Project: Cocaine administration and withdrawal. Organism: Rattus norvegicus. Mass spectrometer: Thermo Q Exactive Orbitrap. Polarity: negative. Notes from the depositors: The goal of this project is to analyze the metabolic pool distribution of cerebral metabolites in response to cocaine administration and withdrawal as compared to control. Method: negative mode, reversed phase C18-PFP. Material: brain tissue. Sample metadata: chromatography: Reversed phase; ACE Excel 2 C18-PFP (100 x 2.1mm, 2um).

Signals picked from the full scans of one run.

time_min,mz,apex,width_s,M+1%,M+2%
5.42,585.3,2.7e4,3,-,-
5.42,815.9,2.5e4,2,-,-
5.42,709.2,2.4e4,3,-,-
5.42,892.0,1.9e4,5,-,-
5.42,766.6,1.9e4,5,-,-
5.42,652.3,1.8e4,3,-,-
5.42,770.3,1.5e4,2,-,-
5.42,506.3,1.4e4,6,-,-
5.42,373.3,1.0e4,2,-,-
5.43,312.3,3.5e4,3,-,-
5.43,435.2,2.9e4,3,-,-
5.43,894.9,2.9e4,5,-,-
5.43,896.1,2.9e4,2,-,-
5.43,671.1,2.4e4,3,-,-
5.43,667.1,2.2e4,2,-,-
5.43,940.9,2.2e4,5,-,-
5.43,844.0,2.2e4,5,-,-
5.43,814.4,2.1e4,2,-,-
5.43,731.4,2.1e4,5,-,-
5.43,157.0,2.1e4,2,-,-
5.43,939.8,2.0e4,3,-,-
5.43,973.2,1.8e4,3,-,-
5.43,590.4,1.2e4,3,-,-
5.44,447.4,3.0e4,3,-,-
5.44,835.6,2.6e4,5,-,-
5.44,714.5,2.5e4,2,-,-
5.44,746.8,1.7e4,3,-,-
5.44,519.6,1.6e4,3,-,-
5.44,374.5,1.5e4,7,-,-
5.44,958.6,3.3e4,3,-,-
5.44,872.3,2.5e4,3,-,-
5.44,790.6,2.3e4,5,-,-
5.44,849.6,2.1e4,3,34,-
5.44,299.3,2.0e4,4,-,-
5.44,821.7,1.6e4,2,-,-
5.45,891.4,3.5e4,4,-,-
5.45,682.6,3.3e4,3,-,-
5.45,335.3,3.0e4,4,-,-
5.45,481.4,2.7e4,3,-,-
5.45,557.2,2.6e4,4,-,-
5.45,858.3,2.0e4,3,-,-
5.45,439.1,2.0e4,2,-,-
5.45,792.3,1.9e4,4,-,-
5.45,972.4,1.5e4,5,-,-
5.46,758.9,2.7e4,4,-,-
5.46,795.8,2.6e4,4,-,-
5.46,448.3,2.2e4,4,-,-
5.46,553.4,2.0e4,2,49,-
5.46,629.2,2.0e4,5,-,-
5.46,657.4,1.6e4,2,-,-
5.46,853.5,1.5e4,2,-,-
5.46,799.7,1.5e4,4,-,-
5.46,261.3,9.8e3,5,-,-
5.46,749.9,8.8e3,3,-,-
5.46,399.3,3.0e4,4,-,-
5.46,668.3,2.6e4,4,-,-
5.46,467.3,2.4e4,4,-,-
5.46,101.1,2.3e4,2,-,-
5.46,121.0,2.1e4,3,-,-
5.46,259.3,2.0e4,1,-,-
5.46,729.5,2.0e4,1,-,-
5.46,670.3,1.9e4,4,-,-
5.46,314.9,1.9e4,4,-,-
5.46,603.2,1.8e4,4,-,-
5.46,728.0,1.6e4,2,-,-
5.47,889.0,3.1e4,4,-,-
5.47,818.5,2.9e4,4,-,-
5.47,635.6,2.7e4,2,-,-
5.47,246.3,2.5e4,2,-,-
5.47,369.2,2.3e4,3,-,-
5.47,643.8,2.0e4,2,-,-
5.47,372.4,2.0e4,2,-,-
5.47,711.4,2.0e4,4,-,-
5.47,579.4,1.9e4,3,-,-
5.47,394.4,1.9e4,3,-,-
5.47,840.6,1.5e4,2,-,-
5.47,449.4,1.4e4,5,-,-
5.47,674.7,1.4e4,2,-,-
5.47,449.9,1.3e4,2,-,-
5.47,336.3,1.2e4,3,-,-
5.47,786.1,1.1e4,2,-,-
5.47,418.4,7.9e3,6,-,-
5.48,557.8,3.5e4,3,-,-
5.48,535.3,2.7e4,2,-,-
5.48,443.2,2.5e4,2,-,-
5.48,447.6,2.5e4,4,-,-
5.48,989.8,1.1e4,3,-,-
5.48,427.2,3.1e4,1,-,-
5.48,653.4,2.8e4,7,-,-
5.48,848.4,2.2e4,4,-,-
5.48,680.5,1.6e4,1,-,-
5.48,247.2,1.5e4,2,-,-
5.48,992.2,1.5e4,4,-,-
5.48,700.5,1.5e4,5,-,-
5.48,968.8,1.3e4,4,-,-
5.48,955.9,1.3e4,4,-,-
5.48,385.3,1.1e4,2,-,-
5.48,738.7,1.0e4,3,-,-
5.48,947.0,1.0e4,4,-,-
5.49,888.3,2.9e4,3,-,-
5.49,301.4,2.8e4,5,-,-
5.49,621.1,2.7e4,2,-,-
5.49,536.5,2.6e4,4,-,-
5.49,654.2,2.2e4,1,-,-
5.49,655.6,1.4e4,2,-,-
5.49,396.3,1.3e4,4,-,-
5.49,341.4,1.2e4,2,-,-
5.49,411.4,1.1e4,3,-,-
5.49,113.0,1.1e4,8,-,-
5.49,615.7,1.0e4,3,-,-
5.49,604.6,8.2e3,3,-,-
5.49,507.3,7.1e3,5,-,-
5.49,387.2,6.8e3,9,-,-
5.50,627.3,1.5e4,15,-,-
5.50,628.7,1.4e4,3,-,-
5.50,919.4,1.2e4,4,-,-
5.50,932.6,1.2e4,5,-,-
5.50,862.2,1.2e4,1,-,-
5.50,299.3,1.2e4,3,-,-
5.50,781.3,1.1e4,2,-,-
5.50,980.1,1.1e4,5,-,-
5.50,828.0,8.9e3,4,-,-
5.50,849.4,3.3e4,4,-,-
5.50,515.8,2.0e4,2,-,-
5.50,221.1,1.5e4,2,-,-
5.50,518.6,1.3e4,4,-,-
5.50,670.6,1.3e4,4,-,-
5.50,926.0,1.2e4,5,76,-
5.50,928.3,1.0e4,3,-,-
5.50,617.4,8.9e3,2,-,-
5.50,994.7,7.6e3,4,-,-
5.50,429.1,7.4e3,5,-,-
5.50,378.4,7.1e3,4,-,-
5.51,917.7,2.9e4,4,-,-
5.51,899.9,1.9e4,3,-,-
5.51,886.2,1.7e4,4,-,-
5.51,555.9,1.5e4,4,-,-
5.51,677.8,1.3e4,2,-,-
5.51,634.1,1.3e4,3,-,-
5.51,865.4,1.2e4,6,-,-
5.51,965.6,1.1e4,5,-,-
5.51,686.5,1.0e4,4,-,-
5.51,538.5,8.6e3,3,-,-
5.51,494.6,8.4e3,5,49,-
5.51,189.0,7.9e3,2,-,-
5.51,943.1,7.8e3,2,-,-
5.51,626.5,7.4e3,3,-,-
5.51,985.2,6.6e3,3,-,-
5.52,658.4,2.4e4,2,-,-
5.52,872.2,2.2e4,4,-,-
5.52,898.8,1.8e4,5,-,-
5.52,534.0,1.7e4,2,-,-
5.52,902.1,1.7e4,3,-,-
5.52,662.5,1.6e4,3,-,-
5.52,373.3,1.4e4,3,-,-
5.52,797.3,1.3e4,3,-,-
5.52,973.2,1.3e4,5,-,-
5.52,850.9,1.1e4,3,-,-
5.52,633.3,1.1e4,3,-,-
5.52,953.2,1.1e4,3,-,-
5.52,961.1,1.1e4,3,-,-
5.52,914.1,9.1e3,3,-,-
5.52,990.8,8.3e3,4,-,-
5.52,576.9,7.6e3,2,-,-
5.52,891.4,2.5e4,4,72,-
5.52,714.6,2.3e4,8,-,-
5.52,372.3,2.2e4,3,-,-
5.52,850.3,1.8e4,4,-,-
5.52,979.4,1.3e4,5,72,-
5.52,703.6,1.2e4,3,-,-
5.52,352.4,1.2e4,4,-,-
5.52,407.4,1.1e4,5,-,-
5.52,881.4,9.1e3,3,-,-
5.52,813.3,8.6e3,3,-,-
5.52,937.1,8.5e3,3,-,-
5.52,503.3,8.4e3,3,-,-
5.52,406.4,8.1e3,2,-,-
5.53,382.0,3.1e4,1,-,-
5.53,848.0,2.8e4,5,-,-
5.53,871.3,1.6e4,3,-,-
5.53,864.9,1.5e4,3,54,-
5.53,533.1,1.2e4,2,-,-
5.53,129.0,1.2e4,3,-,-
5.53,775.6,1.2e4,4,-,-
5.53,944.1,1.1e4,4,-,-
5.53,822.6,1.1e4,3,-,-
5.53,397.3,1.1e4,4,-,-
5.53,770.8,1.0e4,4,-,-
5.53,739.6,1.0e4,4,-,-
5.53,684.2,9.9e3,4,-,-
5.53,931.5,9.5e3,3,-,-
5.53,807.3,8.5e3,4,-,-
5.53,621.5,7.7e3,2,-,-
5.53,732.7,5.8e3,3,-,-
5.54,869.3,2.6e4,3,-,-
5.54,616.1,2.2e4,1,-,-
5.54,657.5,1.7e4,5,-,-
5.54,383.3,1.6e4,5,-,-
5.54,888.1,1.5e4,4,-,-
5.54,656.8,1.3e4,5,-,-
5.54,786.3,1.1e4,2,-,-
5.54,448.4,9.6e3,2,-,-
5.54,708.7,9.1e3,4,-,-
5.54,780.6,8.5e3,2,-,-
5.54,781.7,6.9e3,2,-,-
5.54,705.1,1.6e4,3,-,-
5.54,897.0,1.2e4,5,-,-
5.54,946.4,1.0e4,5,-,-
5.54,798.4,1.0e4,4,-,-
5.54,753.5,8.0e3,4,-,-
5.54,619.0,7.7e3,6,-,-
5.54,995.2,7.1e3,4,-,-
5.54,312.4,6.5e3,5,-,-
5.55,682.0,2.2e4,5,-,-
5.55,701.5,1.9e4,6,-,-
5.55,606.7,1.4e4,2,-,-
5.55,938.7,1.3e4,3,-,-
5.55,591.8,1.2e4,3,-,-
5.55,797.8,1.1e4,7,-,-
5.55,439.2,9.1e3,2,-,-
5.55,380.5,9.0e3,4,-,-
5.55,845.2,8.8e3,2,-,-
5.55,348.3,8.5e3,3,-,-
5.55,734.5,7.4e3,4,-,-
5.56,658.7,2.8e4,6,-,-
5.56,889.4,2.0e4,6,-,-
5.56,847.5,1.6e4,4,-,-
5.56,919.1,1.4e4,3,-,-
5.56,665.1,1.3e4,4,-,-
5.56,914.5,1.1e4,4,-,-
5.56,519.5,1.0e4,3,-,-
5.56,510.6,8.9e3,6,-,-
5.56,776.5,7.9e3,3,-,-
5.56,487.2,6.8e3,3,-,-
5.56,394.4,3.5e4,2,-,-
5.56,904.7,2.6e4,2,-,-
5.56,772.0,2.4e4,2,-,-
5.56,541.9,2.3e4,3,26,-
5.56,581.7,1.9e4,2,-,-
5.56,808.3,1.4e4,4,-,-
5.56,643.3,1.3e4,5,-,-
5.56,809.4,1.3e4,2,-,-
5.56,241.2,1.3e4,6,-,-
5.56,395.1,1.1e4,4,-,-
5.56,949.5,1.1e4,4,-,-
5.56,978.0,1.0e4,11,-,-
5.56,885.6,9.5e3,4,-,-
5.56,556.3,8.3e3,4,-,-
5.56,376.6,8.3e3,4,-,-
5.57,659.7,3.2e4,6,-,-
5.57,952.9,2.7e4,1,83,-
5.57,537.4,2.2e4,2,-,-
5.57,956.7,2.1e4,3,91,-
5.57,304.4,2.0e4,2,-,-
5.57,817.6,1.8e4,6,-,-
5.57,518.5,1.7e4,3,-,-
5.57,818.7,1.6e4,2,-,-
5.57,372.6,1.5e4,4,-,-
5.57,722.4,1.4e4,2,-,-
5.57,592.8,1.2e4,9,-,-
5.57,674.9,1.2e4,4,-,-
5.57,827.2,1.2e4,3,-,-
5.57,326.3,1.1e4,4,-,-
5.57,370.2,1.1e4,2,-,-
5.57,405.4,1.1e4,3,-,-
5.57,629.3,1.1e4,7,-,-
5.57,978.6,9.7e3,6,-,-
5.57,587.1,9.5e3,3,-,-
5.57,435.2,7.6e3,7,-,-
5.57,109.0,7.5e3,5,-,-
5.57,427.4,6.8e3,5,-,-
5.57,421.4,6.7e3,3,-,-
5.58,601.5,3.2e4,3,-,-
5.58,856.3,3.1e4,2,-,-
5.58,664.2,2.9e4,3,-,-
5.58,712.6,2.8e4,2,-,-
5.58,433.3,2.6e4,4,-,-
5.58,842.2,2.1e4,3,-,-
5.58,534.3,2.1e4,2,-,-
5.58,431.2,2.0e4,2,-,-
5.58,731.6,2.0e4,3,53,-
5.58,918.2,1.9e4,2,-,-
5.58,870.3,1.8e4,9,-,-
5.58,225.2,1.6e4,5,-,-
5.58,818.1,1.6e4,4,-,-
5.58,628.3,1.6e4,3,-,-
5.58,907.3,1.5e4,3,57,-
5.58,363.1,1.5e4,2,-,-
5.58,822.4,1.5e4,4,-,-
5.58,895.6,1.4e4,4,-,-
5.58,414.5,1.4e4,3,-,-
5.58,705.5,1.4e4,9,-,-
5.58,608.7,1.3e4,5,-,-
5.58,95.0,1.2e4,5,-,-
5.58,460.5,1.1e4,3,-,-
5.58,826.5,1.1e4,6,-,-
5.58,437.4,1.1e4,3,-,-
5.58,511.5,1.0e4,3,-,-
5.58,959.2,9.9e3,7,-,-
5.58,606.1,9.2e3,5,-,-
5.58,613.7,9.2e3,3,-,-
5.58,624.1,8.8e3,3,-,-
5.58,982.4,8.2e3,4,-,-
5.58,87.1,7.8e3,1,-,-
5.58,998.0,7.5e3,4,-,-
5.58,250.9,7.4e3,5,-,-
5.58,223.2,7.1e3,2,-,-
5.58,402.2,2.5e4,1,-,-
5.58,933.4,2.4e4,2,34,-
5.58,409.3,2.2e4,4,-,-
5.58,699.6,2.0e4,2,-,-
5.58,848.4,1.9e4,3,-,-
5.58,898.3,1.8e4,3,80,-
5.58,919.8,1.8e4,3,-,-
5.58,795.3,1.8e4,6,-,-
5.58,764.4,1.6e4,4,-,-
5.58,167.0,1.4e4,3,-,-
5.58,896.5,1.4e4,5,-,-
5.58,679.6,1.3e4,6,-,-
5.58,882.3,1.3e4,4,-,-
5.58,858.2,1.3e4,4,-,-
5.58,410.4,1.2e4,2,-,-
5.58,287.4,1.2e4,5,-,-
5.58,800.3,1.2e4,4,66,-
5.58,710.4,1.1e4,9,-,-
5.58,644.6,1.0e4,4,-,-
5.58,788.6,1.0e4,3,-,-
5.58,674.0,9.2e3,3,-,-
5.58,396.7,9.1e3,12,-,-
5.58,967.4,7.5e3,2,-,-
5.59,517.5,3.4e4,6,-,-
5.59,905.7,3.0e4,6,-,-
5.59,315.3,2.8e4,3,-,-
5.59,157.1,1.6e4,2,-,-
5.59,719.7,1.5e4,2,-,-
5.59,999.7,1.3e4,4,-,-
5.59,620.4,1.3e4,4,-,-
5.59,881.0,1.2e4,8,-,-
5.59,935.4,1.1e4,3,-,-
5.59,937.4,1.1e4,4,-,-
5.59,424.6,1.0e4,4,-,-
5.59,455.2,9.7e3,2,-,-
5.59,696.8,9.1e3,8,-,-
5.59,727.5,8.8e3,4,-,-
5.59,550.6,8.7e3,5,-,-
5.59,369.4,7.1e3,4,-,-
5.60,902.7,3.4e4,6,-,-
5.60,660.6,3.3e4,11,-,-
5.60,600.6,2.9e4,2,-,-
5.60,686.9,2.6e4,4,-,-
5.60,672.2,2.3e4,3,-,-
5.60,685.6,2.1e4,5,-,-
5.60,791.7,2.0e4,7,-,-
5.60,892.6,1.9e4,3,67,-
5.60,922.0,1.8e4,3,-,-
5.60,231.3,1.7e4,2,-,-
5.60,631.4,1.7e4,4,-,-
5.60,746.5,1.5e4,5,-,-
5.60,793.4,1.5e4,3,-,-
5.60,707.8,1.4e4,4,-,-
5.60,621.0,1.3e4,6,-,-
5.60,396.1,1.1e4,4,-,-
5.60,439.1,9.0e3,2,-,-
5.60,495.1,8.3e3,3,-,-
5.60,984.0,8.2e3,8,-,-
5.60,695.8,8.2e3,4,-,-
5.60,585.2,7.3e3,4,-,-
5.60,137.0,6.2e3,2,-,-
5.60,877.9,3.4e4,2,-,-
5.60,367.1,3.1e4,2,-,-
5.60,359.4,3.0e4,12,-,-
5.60,615.2,2.6e4,3,-,-
5.60,381.3,2.5e4,3,-,-
5.60,630.4,2.4e4,4,-,-
5.60,884.6,2.3e4,6,-,-
5.60,675.4,2.0e4,4,-,-
5.60,744.6,1.8e4,4,46,-
5.60,784.4,1.7e4,5,-,-
5.60,464.3,1.7e4,2,-,-
5.60,930.9,1.7e4,3,-,-
5.60,393.2,1.7e4,3,-,-
5.60,173.0,1.4e4,2,-,-
5.60,423.4,1.3e4,2,-,-
5.60,724.4,1.3e4,2,-,-
5.60,882.1,1.2e4,4,-,-
5.60,857.2,1.1e4,9,-,-
5.60,990.2,1.0e4,4,-,-
5.60,694.4,9.1e3,7,-,-
5.60,781.4,8.6e3,7,-,-
5.60,161.1,8.5e3,6,-,-
5.60,527.2,7.9e3,4,-,-
5.60,530.1,7.8e3,4,-,-
5.60,779.2,7.7e3,4,-,-
5.60,824.3,7.7e3,5,-,-
5.60,361.4,7.6e3,2,-,-
5.61,774.2,2.8e4,4,-,-
5.61,871.7,2.5e4,3,-,-
5.61,395.6,2.3e4,2,-,-
5.61,798.4,1.4e4,3,78,-
5.61,669.4,1.3e4,5,-,-
